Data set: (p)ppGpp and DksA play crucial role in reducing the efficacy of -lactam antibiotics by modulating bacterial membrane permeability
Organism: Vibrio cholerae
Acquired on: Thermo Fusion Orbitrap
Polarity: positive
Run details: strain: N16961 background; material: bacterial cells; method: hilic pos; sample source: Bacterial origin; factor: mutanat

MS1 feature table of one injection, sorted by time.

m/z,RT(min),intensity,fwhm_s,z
293.1748,3.02,4.7e3,16,-
357.2403,3.02,4.5e3,44,-
143.1180,3.05,4.9e4,16,1
817.7140,3.05,3.6e4,48,-
127.0727,3.05,2.1e4,16,-
799.7428,3.05,2.1e4,43,-
803.7370,3.05,1.9e4,46,-
823.7054,3.05,1.1e4,50,-
115.1231,3.05,8.0e3,14,-
98.0966,3.05,6.9e3,11,-
107.0704,3.05,5.9e3,48,-
236.1572,3.05,5.4e3,34,-
760.2201,3.05,5.0e3,12,-
825.7027,3.05,4.8e3,19,-
922.3604,3.05,4.5e3,7,-
81.0449,3.05,4.4e3,30,-
819.7111,3.08,3.1e4,50,-
95.0241,3.08,2.6e4,19,-
245.0757,3.08,2.2e4,16,-
170.1037,3.08,2.1e4,19,-
225.1007,3.08,1.2e4,14,-
217.1547,3.08,1.1e4,9,-
112.0620,3.08,1.0e4,11,-
797.7458,3.08,9.4e3,39,-
112.0397,3.08,8.3e3,14,-
112.1200,3.08,8.1e3,14,-
172.1526,3.08,5.4e3,11,-
860.5342,3.08,5.2e3,37,-
809.7281,3.08,4.5e3,11,-
112.0652,3.11,1.5e4,11,-
171.9884,3.11,9.0e3,16,-
112.0370,3.11,8.7e3,12,-
387.3219,3.11,7.2e3,16,-
94.0401,3.11,7.2e3,14,-
505.6926,3.11,7.0e3,18,-
223.1343,3.11,6.9e3,12,-
453.3437,3.11,6.7e3,9,-
207.9651,3.11,6.5e3,14,-
238.1160,3.11,5.1e3,9,-
113.0477,3.14,5.6e4,19,-
739.9875,3.14,4.1e4,7,-
259.1037,3.14,2.9e4,21,-
175.0900,3.14,1.8e4,27,-
239.1867,3.14,1.1e4,21,-
133.0721,3.14,7.3e3,12,-
158.0634,3.14,5.6e3,23,-
134.0271,3.14,5.4e3,16,-
112.0358,3.17,1.3e4,18,-
385.3426,3.17,8.1e3,21,-
357.8275,3.17,7.8e3,16,-
521.6668,3.17,7.6e3,16,-
355.8303,3.17,7.5e3,14,-
421.3174,3.17,6.9e3,30,-
223.0521,3.17,6.5e3,12,-
373.8014,3.17,6.0e3,16,-
429.7630,3.17,5.5e3,12,-
461.2430,3.17,5.4e3,12,-
924.3587,3.17,5.4e3,50,-
112.0381,3.17,5.4e3,9,-
299.8689,3.17,5.2e3,14,-
434.3126,3.20,2.7e4,21,-
187.9623,3.20,1.3e4,18,-
834.6490,3.20,9.9e3,46,-
318.2024,3.20,9.7e3,21,-
260.1857,3.20,9.4e3,23,-
844.6352,3.20,8.2e3,48,-
297.8717,3.20,6.5e3,14,-
806.6952,3.20,6.4e3,44,-
558.4886,3.20,6.1e3,39,-
358.1371,3.20,5.9e3,18,-
431.7600,3.20,5.5e3,14,-
523.6638,3.20,5.1e3,12,-
334.1609,3.22,4.8e4,7,1
298.0897,3.22,4.4e4,9,-
352.0195,3.22,3.0e4,9,-
261.0497,3.22,2.7e4,9,-
826.6635,3.22,1.3e4,48,-
321.1657,3.22,1.2e4,7,-
186.0761,3.22,9.6e3,9,-
336.0456,3.22,9.2e3,7,-
138.0550,3.22,8.2e3,9,-
111.0554,3.22,8.0e3,163,-
139.1482,3.22,5.8e3,87,-
134.0325,3.25,6.4e4,21,-
203.1774,3.25,2.8e4,9,-
158.1540,3.25,2.7e4,23,-
375.2616,3.25,2.6e4,27,2
162.0583,3.25,2.2e4,11,-
507.6899,3.25,5.8e3,16,-
328.2231,3.25,5.5e3,21,-
116.0165,3.25,5.3e3,64,-
913.3393,3.25,4.5e3,9,-
453.1675,3.25,4.4e3,11,-
804.6981,3.28,7.5e3,43,-
131.0816,3.28,4.7e3,11,-
414.2153,3.31,2.6e4,21,1
350.3266,3.31,1.9e4,254,-
824.6665,3.31,1.8e4,48,-
820.6722,3.31,1.6e4,50,-
184.1332,3.31,1.3e4,28,-
215.1254,3.31,8.1e3,67,-
855.5783,3.31,7.9e3,46,-
203.0855,3.31,7.2e3,62,-
931.3112,3.31,6.6e3,19,-
811.7229,3.31,6.3e3,9,-
293.1959,3.31,5.4e3,16,-
838.6433,3.34,2.5e4,50,-
840.6405,3.34,2.4e4,50,-
822.6693,3.34,2.0e4,48,-
836.6461,3.34,1.9e4,57,-
843.5985,3.34,1.7e4,48,-
861.5699,3.34,1.7e4,53,-
841.6017,3.34,1.3e4,50,-
862.5309,3.34,1.1e4,48,-
225.1962,3.34,1.0e4,197,-
847.5931,3.34,9.9e3,50,-
749.5160,3.34,9.6e3,18,-
284.2948,3.34,8.6e3,163,-
828.6608,3.34,7.9e3,46,-
449.3487,3.34,7.6e3,25,-
889.4523,3.34,7.2e3,46,-
829.6218,3.34,7.1e3,44,-
808.6924,3.34,6.2e3,27,-
226.1802,3.34,4.5e3,18,-
380.1314,3.37,3.5e4,9,-
680.4803,3.37,3.0e4,147,-
228.2322,3.37,1.5e4,200,-
392.2181,3.37,1.0e4,16,-
850.5515,3.37,8.7e3,37,-
825.6276,3.37,6.0e3,44,-
618.4444,3.37,5.5e3,44,-
787.7630,3.37,5.0e3,32,-
910.3809,3.37,4.8e3,39,-
146.0812,3.37,4.8e3,27,-
133.0859,3.37,4.6e3,28,-
857.5754,3.40,1.6e4,48,-
277.2651,3.40,1.1e4,69,-
818.6749,3.40,8.3e3,46,-
480.2805,3.40,7.6e3,136,-
871.4806,3.40,7.2e3,97,-
365.7073,3.40,5.4e3,32,-
876.5076,3.40,5.0e3,21,-
810.6900,3.40,4.4e3,16,-
359.2290,3.43,1.8e4,12,-
882.4991,3.43,1.3e4,46,-
262.0336,3.43,1.0e4,18,-
309.2273,3.43,9.1e3,188,-
848.5542,3.43,9.0e3,37,-
413.2171,3.43,8.3e3,147,-
869.4835,3.43,7.4e3,39,-
904.3897,3.43,5.9e3,41,-
407.9957,3.43,5.4e3,11,-
329.1726,3.43,5.2e3,23,-
258.0739,3.46,4.0e4,11,-
859.5727,3.46,2.0e4,108,-
242.0999,3.46,2.0e4,9,-
296.0298,3.46,1.3e4,9,-
365.0027,3.46,1.3e4,19,-
885.4574,3.46,1.3e4,37,-
305.0282,3.46,1.2e4,19,-
878.5048,3.46,1.1e4,39,-
318.1912,3.46,9.4e3,120,-
528.8418,3.46,9.2e3,19,-
369.9624,3.46,8.1e3,9,-
906.3871,3.46,8.1e3,41,-
314.1459,3.46,8.1e3,14,-
202.1074,3.46,6.4e3,9,-
849.5900,3.46,6.3e3,48,-
680.7016,3.46,5.5e3,14,-
867.4862,3.46,5.4e3,37,-
306.7400,3.46,5.0e3,16,-
353.9884,3.46,4.9e3,7,-
309.0421,3.49,5.0e4,19,-
231.1703,3.49,2.0e4,19,-
224.0778,3.49,1.6e4,21,-
308.0411,3.49,1.3e4,18,-
514.8651,3.49,1.1e4,19,-
604.7717,3.49,8.1e3,18,-
390.1621,3.49,7.2e3,14,-
371.9598,3.49,6.6e3,7,-
280.0558,3.49,6.1e3,7,-
445.9514,3.49,6.1e3,12,-
721.5067,3.49,6.1e3,27,-
590.7951,3.49,5.8e3,12,-
890.4130,3.49,5.4e3,30,-
926.3558,3.49,5.2e3,20,-
376.6782,3.49,5.0e3,23,-
516.8626,3.49,4.7e3,11,-
562.4831,3.49,4.5e3,27,-
844.7328,3.49,4.3e3,14,-
327.1412,3.52,2.0e4,19,-
842.6376,3.52,1.8e4,50,-
866.5253,3.52,1.5e4,48,-
242.1387,3.52,1.4e4,32,-
382.9739,3.52,1.2e4,19,-
354.2851,3.52,9.7e3,225,-
839.6044,3.52,7.7e3,51,-
532.8364,3.52,7.5e3,12,-
899.4344,3.52,7.4e3,37,-
528.5379,3.52,7.2e3,42,-
